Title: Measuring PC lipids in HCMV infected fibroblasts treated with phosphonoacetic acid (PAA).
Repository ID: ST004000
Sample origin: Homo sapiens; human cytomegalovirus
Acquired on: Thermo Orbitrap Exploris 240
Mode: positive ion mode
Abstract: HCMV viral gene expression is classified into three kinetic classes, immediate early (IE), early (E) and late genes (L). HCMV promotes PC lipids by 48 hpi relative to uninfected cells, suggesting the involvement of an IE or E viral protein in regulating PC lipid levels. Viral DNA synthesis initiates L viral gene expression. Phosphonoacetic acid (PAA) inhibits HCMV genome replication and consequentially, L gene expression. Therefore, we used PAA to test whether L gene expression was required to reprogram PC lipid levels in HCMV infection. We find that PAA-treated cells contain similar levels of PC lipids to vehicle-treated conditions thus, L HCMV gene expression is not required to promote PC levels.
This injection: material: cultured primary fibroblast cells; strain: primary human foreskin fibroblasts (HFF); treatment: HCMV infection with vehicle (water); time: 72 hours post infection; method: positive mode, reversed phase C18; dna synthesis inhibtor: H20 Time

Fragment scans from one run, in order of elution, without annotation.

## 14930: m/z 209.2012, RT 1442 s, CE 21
{(70.0730 2);(149.0233 3);(202.0779 13);(209.2012 100)}

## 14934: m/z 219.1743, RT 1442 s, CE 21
{(57.9021 6);(59.0709 7);(65.0190 6);(93.9139 7);(202.0775 36);(203.0847 11);(219.1741 100)}

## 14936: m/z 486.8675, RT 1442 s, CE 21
{(87.0608 17);(130.9766 17);(199.2425 16);(202.0775 100);(203.0832 19);(350.8935 23);(351.6710 16)}

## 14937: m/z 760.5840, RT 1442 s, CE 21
{(149.0449 33);(184.0736 60);(202.0779 100);(281.0512 47);(282.0520 22);(299.0624 53);(300.0630 37);(301.0593 45);(355.0708 45);(360.0286 30);(417.0362 38);(429.0882 23);(431.0872 31);(760.5853 24)}

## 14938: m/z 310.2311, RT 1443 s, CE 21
{(84.0792 17);(125.1074 22);(162.9717 16);(202.0776 90);(207.1854 35);(310.2306 100)}

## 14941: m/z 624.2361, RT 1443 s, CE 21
{(83.0508 12);(141.9328 12);(144.0964 12);(203.0855 100);(221.0840 15);(225.0436 16);(239.0949 37);(295.1028 24);(351.8133 11);(409.7618 12);(422.4691 12);(463.7401 12);(551.0210 12);(624.2333 25)}

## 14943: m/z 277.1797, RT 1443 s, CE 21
{(104.8948 6);(120.0797 5);(207.0864 5);(221.1181 7);(235.1691 10);(277.1797 100)}

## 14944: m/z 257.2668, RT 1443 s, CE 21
{(75.9602 7);(203.0859 55);(257.2669 100)}

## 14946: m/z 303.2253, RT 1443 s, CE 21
{(81.0950 40);(92.9444 46);(102.1276 100);(171.1858 44)}

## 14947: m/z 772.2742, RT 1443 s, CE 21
{(203.0856 100);(233.9693 13);(239.0955 14);(265.1260 12);(587.6133 11);(772.2686 20)}

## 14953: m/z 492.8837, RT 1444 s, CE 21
{(102.1278 100);(149.1266 27);(158.9643 81);(168.1629 25);(243.0426 23);(316.8827 25);(356.9092 28);(463.8750 29);(492.8846 42)}

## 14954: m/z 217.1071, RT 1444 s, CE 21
{(65.0476 5);(155.0707 12);(173.0810 18);(203.0855 46);(217.1076 100)}

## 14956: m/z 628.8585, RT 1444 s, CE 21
{(77.9955 86);(81.0216 85);(89.0927 95);(95.0999 97);(103.9704 84);(158.9642 100);(176.8617 87);(182.9947 99);(193.2208 98);(201.9132 90);(202.0174 97);(243.8662 100)}

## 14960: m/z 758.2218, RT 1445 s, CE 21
{(149.0452 8);(167.0556 3);(221.0852 7);(225.0431 3);(239.0950 7);(281.0511 14);(299.0617 34);(341.0182 5);(355.0704 17);(359.0288 21);(415.0364 13);(429.0891 16);(503.1065 14);(758.2219 100)}

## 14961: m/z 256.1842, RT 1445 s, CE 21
{(62.0895 1);(68.0980 2);(74.8923 1);(184.0452 1);(194.0092 12);(256.1841 100)}

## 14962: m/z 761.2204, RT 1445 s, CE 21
{(184.0734 22);(202.2443 7);(230.2115 8);(240.0441 8);(299.0618 13);(506.1025 15);(674.4199 8);(712.7364 8);(761.2200 100)}

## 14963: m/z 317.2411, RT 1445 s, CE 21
{(65.0089 31);(102.1278 100);(107.1173 34);(140.8516 34);(163.1266 31);(172.1784 28);(225.1208 33);(225.1607 38);(253.8419 33)}

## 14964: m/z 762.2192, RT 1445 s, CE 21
{(194.0463 20);(203.0855 86);(236.2354 19);(762.2201 100)}

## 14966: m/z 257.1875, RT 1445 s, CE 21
{(69.0492 9);(166.1973 8);(257.1872 100)}

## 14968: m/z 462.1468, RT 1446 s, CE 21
{(53.5386 88);(56.5831 85);(62.2369 71);(64.6999 90);(66.7817 80);(69.1698 77);(141.7080 95);(245.0137 100);(252.9966 80);(317.3743 99)}

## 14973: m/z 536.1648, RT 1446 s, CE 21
{(59.9000 27);(133.8230 28);(141.1204 29);(154.0984 27);(190.8341 30);(281.0505 43);(299.0623 59);(536.1660 100)}

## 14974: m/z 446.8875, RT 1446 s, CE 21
{(64.8872 18);(105.0350 16);(141.0078 15);(191.7876 19);(203.0851 100);(224.7717 16);(325.7241 16);(330.0829 16);(342.0184 19);(343.0923 16)}

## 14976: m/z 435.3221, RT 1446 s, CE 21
{(66.0590 77);(70.9953 84);(79.0911 77);(98.9842 73);(186.7729 84);(213.1383 79);(249.9635 75);(330.7849 100);(428.7353 78)}

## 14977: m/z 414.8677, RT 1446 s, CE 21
{(70.0247 53);(80.9478 100);(84.9882 48);(236.9707 48);(288.9887 52);(322.0772 51)}

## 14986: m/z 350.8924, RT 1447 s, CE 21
{(57.9977 75);(59.9715 84);(102.0649 78);(141.0029 87);(157.8732 90);(226.0156 84);(350.8922 100)}

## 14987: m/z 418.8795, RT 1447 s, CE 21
{(90.9765 28);(127.1480 20);(149.0236 17);(176.2121 18);(189.9731 17);(203.0853 100);(210.1198 17);(282.9045 33)}

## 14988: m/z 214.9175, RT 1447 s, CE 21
{(55.9524 54);(154.1591 100);(214.9180 84)}

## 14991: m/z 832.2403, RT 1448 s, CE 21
{(104.1403 6);(221.0849 10);(223.1725 5);(239.0949 10);(281.0524 8);(297.0177 6);(299.0619 21);(355.0703 54);(415.0372 9);(429.0875 7);(663.1036 5);(832.2394 100)}

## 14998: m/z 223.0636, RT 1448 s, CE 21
{(56.0028 17);(66.0181 16);(87.0319 18);(149.0235 39);(201.7646 16);(215.0051 15);(223.0637 100)}

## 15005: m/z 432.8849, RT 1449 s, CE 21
{(139.1736 81);(254.9259 88);(385.0664 84);(416.3275 100)}
